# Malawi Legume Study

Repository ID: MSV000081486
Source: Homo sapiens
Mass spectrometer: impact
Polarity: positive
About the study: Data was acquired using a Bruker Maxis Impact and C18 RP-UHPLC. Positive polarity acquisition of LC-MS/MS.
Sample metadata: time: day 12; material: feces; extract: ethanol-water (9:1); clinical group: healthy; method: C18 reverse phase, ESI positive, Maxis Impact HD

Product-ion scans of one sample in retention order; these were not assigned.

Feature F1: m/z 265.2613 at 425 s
(81.073 5), (88.042 4), (93.074 7), (111.086 4), (111.111 5), (121.087 6), (125.101 5), (126.028 6), (135.127 5), (139.117 10), (145.104 5), (177.018 7), (177.176 6), (179.191 8), (181.166 4), (222.221 4), (247.249 13), (265.259 100)

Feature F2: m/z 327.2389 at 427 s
(81.077 10), (83.088 8), (86.108 9), (87.028 8), (97.107 12), (107.088 7), (109.109 8), (119.090 9), (121.155 8), (123.124 12), (131.080 8), (133.104 9), (137.142 14), (145.066 8), (157.108 9), (163.161 10), (173.144 16), (176.158 13), (187.164 8), (189.167 10), (195.174 13), (227.207 7), (245.234 20), (259.184 8), (263.248 16), (264.243 11), (266.246 11), (269.151 16), (270.289 9), (281.269 8), (284.163 9), (291.274 15), (311.249 16), (325.231 15), (325.267 16), (327.242 100)

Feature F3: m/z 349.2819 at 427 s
(93.075 2), (95.090 2), (109.104 1), (135.121 2), (136.080 2), (136.982 2), (149.024 1), (151.099 2), (174.109 2), (178.173 1), (223.170 1), (225.083 2), (230.134 2), (252.158 1), (260.126 1), (261.268 2), (264.278 2), (301.707 2), (307.265 2), (316.299 1), (322.213 2), (339.239 5), (340.226 3), (343.208 1), (347.193 3), (347.282 2), (347.354 2), (349.282 100)

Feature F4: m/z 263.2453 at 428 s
(81.072 20), (85.105 6), (91.057 14), (93.068 9), (95.090 16), (96.093 17), (105.073 4), (109.103 12), (111.076 8), (119.085 12), (119.158 5), (123.118 17), (124.122 5), (133.105 7), (135.121 9), (147.122 19), (149.137 10), (151.152 6), (160.034 8), (161.078 10), (163.150 13), (172.864 7), (175.156 6), (179.184 10), (180.190 5), (193.092 8), (196.158 5), (197.194 4), (206.123 6), (218.213 7), (219.219 14), (245.232 63), (263.246 100)

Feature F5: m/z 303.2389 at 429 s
(91.057 8), (93.064 9), (101.062 10), (105.073 6), (117.073 8), (129.097 9), (131.093 8), (141.073 5), (171.119 10), (175.160 9), (177.168 7), (187.159 10), (190.966 11), (203.190 9), (207.140 6), (221.131 7), (221.153 9), (222.155 6), (223.181 11), (237.178 8), (262.126 7), (262.157 10), (280.137 12), (283.142 7), (290.687 7), (291.186 6), (300.988 7), (303.239 100)

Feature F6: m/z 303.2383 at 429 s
(83.050 3), (83.090 3), (95.089 4), (99.115 2), (128.060 2), (157.074 3), (157.104 2), (161.133 2), (175.119 3), (187.155 2), (195.142 1), (218.088 2), (221.160 2), (229.050 4), (245.245 3), (285.071 2), (287.247 3), (290.694 3), (296.190 2), (303.238 100)

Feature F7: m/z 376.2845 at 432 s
(79.059 4), (81.073 4), (83.089 3), (93.072 4), (95.090 8), (121.069 11), (121.104 8), (131.008 13), (135.125 5), (138.099 13), (149.012 5), (149.130 4), (153.133 4), (155.018 4), (180.158 4), (181.170 5), (199.185 4), (223.025 4), (223.057 8), (225.152 4), (238.079 5), (247.250 4), (265.262 16), (301.189 6), (302.147 4), (307.082 5), (319.246 4), (337.178 5), (339.234 22), (339.299 6), (340.229 7), (341.239 4), (357.242 6), (357.305 9), (358.245 5), (376.285 100)

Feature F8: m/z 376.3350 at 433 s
(81.069 12), (83.088 10), (85.035 10), (95.089 11), (121.069 47), (121.100 9), (124.126 13), (135.121 9), (138.095 34), (149.018 13), (150.942 8), (153.009 8), (155.017 14), (155.073 8), (163.156 12), (167.010 10), (223.247 18), (265.263 18), (266.265 8), (268.167 10), (293.106 11), (310.230 15), (321.227 10), (330.181 8), (335.178 12), (336.997 8), (337.117 8), (337.226 10), (339.217 9), (339.293 18), (339.338 10), (353.192 22), (357.211 8), (357.308 8), (368.710 15), (376.332 100)

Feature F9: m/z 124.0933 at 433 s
(81.073 7), (124.091 100)

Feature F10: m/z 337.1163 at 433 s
(93.072 5), (94.075 5), (146.090 6), (156.030 4), (158.999 3), (161.019 3), (169.022 5), (177.009 4), (181.060 4), (189.010 4), (197.016 4), (203.021 3), (203.045 3), (222.079 4), (236.070 3), (243.060 3), (247.109 3), (278.105 5), (317.223 3), (318.246 4), (319.211 4), (333.142 3), (335.263 3), (337.115 100)

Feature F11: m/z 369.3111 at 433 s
(95.092 6), (107.093 6), (121.108 5), (148.045 5), (150.142 11), (158.090 6), (161.144 5), (165.111 10), (177.131 7), (182.967 7), (189.173 5), (210.225 5), (223.158 6), (230.124 6), (255.141 6), (257.129 6), (261.258 7), (270.114 6), (281.284 5), (282.165 7), (305.238 5), (310.190 4), (311.196 6), (324.338 5), (325.294 5), (326.216 6), (328.206 4), (340.218 5), (345.968 12), (350.316 5), (351.235 7), (352.194 4), (367.208 5), (367.290 5), (367.368 5), (369.307 100)

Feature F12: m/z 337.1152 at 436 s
(149.017 7), (169.111 5), (187.013 5), (189.010 5), (195.175 6), (196.869 5), (205.049 5), (268.281 6), (280.092 4), (299.140 4), (319.198 4), (321.331 4), (335.246 5), (335.281 5), (337.115 100)
